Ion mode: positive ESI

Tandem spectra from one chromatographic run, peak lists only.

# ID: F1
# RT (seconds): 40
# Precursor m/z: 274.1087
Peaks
86.093, 181; 111.040, 95
112.079, 78; 116.070, 153
175.107, 92; 176.109, 83
186.090, 72; 201.114, 78
207.977, 101; 218.160, 95
225.043, 118; 226.038, 72
259.084, 314; 274.110, 999

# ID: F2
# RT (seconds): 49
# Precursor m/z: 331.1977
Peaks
86.095, 457; 124.050, 121
141.103, 242; 152.058, 101
185.165, 242; 186.125, 999
196.142, 104; 199.180, 160
214.116, 274; 217.163, 114
219.134, 104; 233.152, 131
251.131, 209; 289.105, 150

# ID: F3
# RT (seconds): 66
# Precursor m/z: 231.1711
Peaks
84.082, 46; 86.096, 177
111.079, 31; 115.073, 37
127.986, 31; 132.104, 198
165.051, 55; 167.089, 40
175.028, 37; 185.142, 46
185.163, 110; 186.165, 34
191.982, 34; 231.172, 999

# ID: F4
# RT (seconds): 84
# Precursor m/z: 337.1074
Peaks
124.034, 84; 189.052, 93
189.071, 87; 232.138, 130
237.081, 90; 248.062, 110
256.137, 98; 285.999, 90
289.073, 78; 300.834, 113
330.181, 168; 331.185, 78
335.163, 156; 337.105, 999

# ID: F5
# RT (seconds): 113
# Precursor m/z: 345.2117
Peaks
86.095, 160; 116.071, 231
183.116, 44; 184.127, 62
189.127, 48; 200.139, 999
201.119, 59; 201.140, 101
228.133, 333; 229.119, 81
275.292, 43; 286.185, 46
292.082, 51; 306.177, 46

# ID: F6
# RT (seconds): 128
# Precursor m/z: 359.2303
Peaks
84.046, 324; 116.068, 172
118.084, 295; 196.145, 157
197.128, 368; 201.119, 273
214.151, 191; 224.144, 278
225.122, 177; 229.124, 165
242.150, 244; 341.218, 999
342.221, 305; 359.232, 539

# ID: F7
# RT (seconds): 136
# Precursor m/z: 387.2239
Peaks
84.044, 489; 84.080, 786
86.095, 452; 110.072, 420
132.099, 303; 143.118, 723
159.077, 340; 171.113, 462
187.072, 393; 215.140, 500
249.166, 324; 385.146, 324
385.205, 367; 387.223, 999

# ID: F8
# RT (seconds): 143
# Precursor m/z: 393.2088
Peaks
84.080, 130; 86.097, 166
110.070, 110; 120.083, 201
130.049, 103; 136.075, 108
150.066, 147; 185.170, 122
192.105, 120; 193.099, 120
237.128, 152; 263.139, 103
302.156, 105; 393.211, 999

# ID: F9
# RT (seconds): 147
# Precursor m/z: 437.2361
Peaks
84.044, 59; 84.081, 71
86.096, 108; 120.081, 83
129.110, 85; 186.048, 96
203.125, 61; 283.134, 54
300.076, 52; 320.181, 78
336.195, 53; 393.136, 57
435.196, 85; 437.234, 999

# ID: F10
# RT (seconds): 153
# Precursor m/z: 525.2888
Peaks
84.080, 251; 86.094, 468
116.070, 246; 118.065, 236
120.080, 477; 138.057, 212
171.148, 231; 207.097, 221
254.078, 236; 279.109, 226
279.141, 236; 504.239, 246
523.212, 404; 525.294, 999

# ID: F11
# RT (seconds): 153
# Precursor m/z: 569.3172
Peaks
86.097, 151; 120.082, 41
141.099, 38; 144.077, 47
159.090, 35; 185.092, 39
187.109, 36; 197.133, 35
213.097, 35; 215.140, 40
218.082, 57; 235.124, 36
340.170, 32; 569.316, 999

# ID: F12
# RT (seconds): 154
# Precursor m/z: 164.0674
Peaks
83.088, 8; 84.081, 8
127.049, 8; 130.055, 24
164.068, 999
